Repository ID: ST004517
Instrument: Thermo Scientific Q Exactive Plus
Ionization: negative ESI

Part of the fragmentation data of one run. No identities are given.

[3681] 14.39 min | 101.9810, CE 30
[50.8855]=100.0
[62.2577]=85.6

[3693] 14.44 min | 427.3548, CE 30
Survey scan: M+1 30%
[220.9231]=100.0
[245.8498]=74.5
[345.2503]=73.7
[427.3509]=87.3

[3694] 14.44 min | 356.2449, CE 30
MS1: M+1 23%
[61.9885]=61.8
[84.0092]=100.0
[84.9862]=7.9
[84.9908]=40.3
[120.9360]=8.3
[152.8722]=8.6
[271.2288]=32.6
[341.2123]=11.1

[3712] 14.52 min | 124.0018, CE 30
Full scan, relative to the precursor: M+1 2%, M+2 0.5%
[53.3636]=89.3
[61.7164]=100.0
[69.2374]=87.1
[84.8801]=91.2
[86.7569]=90.1

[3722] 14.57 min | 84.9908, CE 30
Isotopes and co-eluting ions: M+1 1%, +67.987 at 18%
[56.3523]=98.3
[72.2663]=100.0
[78.0983]=99.8

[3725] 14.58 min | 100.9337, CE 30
[50.2122]=74.2
[51.7189]=90.1
[57.4050]=73.8
[69.7971]=73.1
[70.9214]=72.4
[77.0757]=81.4
[93.8444]=72.9
[95.5687]=100.0

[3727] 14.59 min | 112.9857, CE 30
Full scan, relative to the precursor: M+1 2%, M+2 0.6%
[55.7492]=100.0
[58.5206]=78.0
[62.6570]=75.7
[84.1350]=83.4
[111.4212]=73.0

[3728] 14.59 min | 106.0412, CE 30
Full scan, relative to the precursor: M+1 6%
[52.2474]=15.1
[53.1548]=16.3
[54.0620]=15.3
[56.3459]=15.4
[58.6250]=14.4
[60.9381]=16.4
[68.1103]=100.0
[79.2026]=15.1
[81.9537]=14.6
[97.4377]=42.9
[97.4435]=35.4

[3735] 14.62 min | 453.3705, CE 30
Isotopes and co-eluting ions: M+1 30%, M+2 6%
[68.0177]=100.0
[130.9279]=16.1
[187.9754]=15.1
[271.2428]=13.5

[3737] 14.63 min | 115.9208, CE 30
[56.4563]=76.3
[71.8431]=75.7
[75.7557]=71.2
[86.4843]=96.4
[93.6335]=100.0
[97.4376]=73.6
[111.1625]=77.2

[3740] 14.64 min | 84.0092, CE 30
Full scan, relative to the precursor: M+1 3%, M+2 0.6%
[70.4900]=49.0
[72.4075]=37.7
[84.0093]=100.0

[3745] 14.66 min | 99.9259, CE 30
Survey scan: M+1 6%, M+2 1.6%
[50.0634]=1.0
[53.5896]=1.0
[59.7907]=1.0
[66.6737]=1.0
[70.0009]=1.6
[99.9259]=100.0

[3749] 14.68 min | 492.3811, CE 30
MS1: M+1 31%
[84.0091]=100.0
[96.9602]=17.8
[182.1084]=6.5
[407.3635]=8.1

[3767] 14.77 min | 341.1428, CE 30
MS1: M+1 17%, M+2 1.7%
[60.0740]=1.5
[99.9259]=30.1
[100.9335]=4.4
[115.9209]=13.5
[116.9286]=60.8
[117.9285]=2.5
[119.1458]=1.4
[209.7886]=1.8
[329.1448]=3.8
[341.1431]=100.0

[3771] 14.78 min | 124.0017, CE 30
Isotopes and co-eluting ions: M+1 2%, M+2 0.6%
[81.8231]=83.6
[96.3567]=80.2
[116.4225]=100.0

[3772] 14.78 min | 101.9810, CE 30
[67.9165]=85.9
[70.1060]=91.1
[75.7250]=84.2
[77.7874]=100.0

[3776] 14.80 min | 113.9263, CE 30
[78.4241]=76.9
[101.5147]=100.0
[103.7030]=78.3

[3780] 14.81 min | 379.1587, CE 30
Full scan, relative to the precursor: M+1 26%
[99.9258]=70.3
[100.9341]=6.5
[115.9208]=35.6
[116.9286]=90.0
[131.9626]=4.8
[379.1586]=100.0

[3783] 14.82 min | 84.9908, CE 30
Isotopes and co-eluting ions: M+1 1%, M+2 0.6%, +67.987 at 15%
[73.4208]=100.0

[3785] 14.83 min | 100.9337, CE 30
[52.0900]=100.0
[57.6354]=99.3
[75.7519]=80.4
[92.1239]=85.3

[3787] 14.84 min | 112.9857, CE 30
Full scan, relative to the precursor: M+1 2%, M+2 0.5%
[71.9554]=89.9
[72.5449]=91.6
[73.2730]=100.0
[81.5507]=90.7

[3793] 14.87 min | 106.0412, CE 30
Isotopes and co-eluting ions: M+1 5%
[54.1151]=15.9
[68.2122]=100.0
[70.2859]=21.9
[97.4411]=56.8

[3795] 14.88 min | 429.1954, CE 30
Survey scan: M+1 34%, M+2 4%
[53.0306]=8.3
[99.9261]=14.7
[100.9334]=22.3
[115.9208]=100.0
[116.9283]=10.0
[396.2065]=8.2
[429.1955]=26.9

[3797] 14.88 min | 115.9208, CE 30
[53.3758]=94.8
[54.4925]=99.4
[71.6087]=90.5
[87.3411]=100.0
[92.9767]=93.0
[93.0159]=90.4
[93.0398]=89.3
[111.4177]=94.6

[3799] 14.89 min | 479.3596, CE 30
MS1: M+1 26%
[90.9122]=46.0
[96.9602]=100.0
[206.8747]=47.7
[287.0317]=45.2

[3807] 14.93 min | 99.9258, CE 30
[70.0008]=1.7
[72.9930]=1.3
[85.9808]=1.0
[99.9258]=100.0

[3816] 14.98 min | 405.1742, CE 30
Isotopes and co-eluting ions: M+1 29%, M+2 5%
[84.9388]=1.1
[99.9258]=44.2
[100.9258]=2.5
[100.9334]=4.3
[115.9206]=20.7
[116.9285]=45.2
[117.9286]=1.5
[177.1530]=0.9
[224.9154]=1.0
[263.1288]=1.0
[294.0571]=1.5
[387.1609]=1.1
[401.1424]=3.5
[405.1737]=100.0

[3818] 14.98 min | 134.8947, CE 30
[50.1760]=71.4
[55.9134]=64.3
[63.1518]=74.2
[63.5366]=73.3
[66.7467]=75.5
[67.2710]=74.2
[70.6193]=82.6
[125.8750]=67.7
[134.8944]=100.0

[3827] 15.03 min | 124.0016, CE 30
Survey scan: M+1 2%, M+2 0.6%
[69.4300]=81.9
[70.3670]=93.2
[79.7108]=94.9
[83.4872]=100.0
[113.2712]=85.6
[118.0680]=95.9

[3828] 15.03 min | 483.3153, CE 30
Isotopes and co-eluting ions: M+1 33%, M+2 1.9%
[59.0080]=1.4
[96.9600]=6.3
[98.9552]=1.3
[138.0142]=1.2
[288.8108]=1.4
[332.2040]=1.2
[483.3150]=100.0

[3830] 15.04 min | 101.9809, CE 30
[51.4263]=100.0

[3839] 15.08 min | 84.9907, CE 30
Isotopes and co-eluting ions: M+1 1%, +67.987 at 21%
[61.4598]=50.7
[70.4544]=100.0

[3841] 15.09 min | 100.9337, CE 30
[53.7335]=85.5
[55.6014]=85.9
[62.5911]=100.0

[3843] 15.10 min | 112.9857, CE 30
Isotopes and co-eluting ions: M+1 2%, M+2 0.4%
[50.8342]=68.6
[51.3700]=74.7
[53.0610]=75.5
[55.9980]=76.0
[63.3200]=71.7
[82.2537]=86.2
[87.8877]=73.3
[97.4410]=100.0

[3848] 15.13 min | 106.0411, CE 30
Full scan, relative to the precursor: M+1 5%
[54.5706]=100.0
[57.3258]=85.0
[58.2128]=84.5
[63.9066]=89.8

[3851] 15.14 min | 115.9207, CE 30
[55.4528]=96.2
[88.5740]=100.0

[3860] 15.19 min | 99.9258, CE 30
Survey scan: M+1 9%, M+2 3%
[67.9012]=1.0
[69.9990]=1.9
[71.9147]=1.1
[99.9258]=100.0

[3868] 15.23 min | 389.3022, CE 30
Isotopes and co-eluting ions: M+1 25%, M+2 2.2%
[50.3783]=6.6
[54.1992]=8.3
[61.7824]=6.3
[61.9884]=100.0
[68.1793]=38.5
[77.6042]=7.2
[97.4378]=21.0
[97.4435]=12.2
[130.9189]=6.9
[237.6270]=7.3

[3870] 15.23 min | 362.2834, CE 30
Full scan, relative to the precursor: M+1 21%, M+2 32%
[64.3323]=20.0
[68.3150]=100.0
[95.7838]=18.5
[97.4384]=40.6
[189.3647]=16.8
[267.1053]=20.8

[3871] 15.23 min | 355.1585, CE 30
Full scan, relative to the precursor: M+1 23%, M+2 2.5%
[88.0403]=3.4
[99.9258]=30.1
[100.9336]=3.9
[115.9208]=18.8
[116.9285]=61.3
[117.9283]=2.0
[311.1700]=1.6
[325.1505]=1.3
[343.1581]=4.1
[355.1585]=100.0
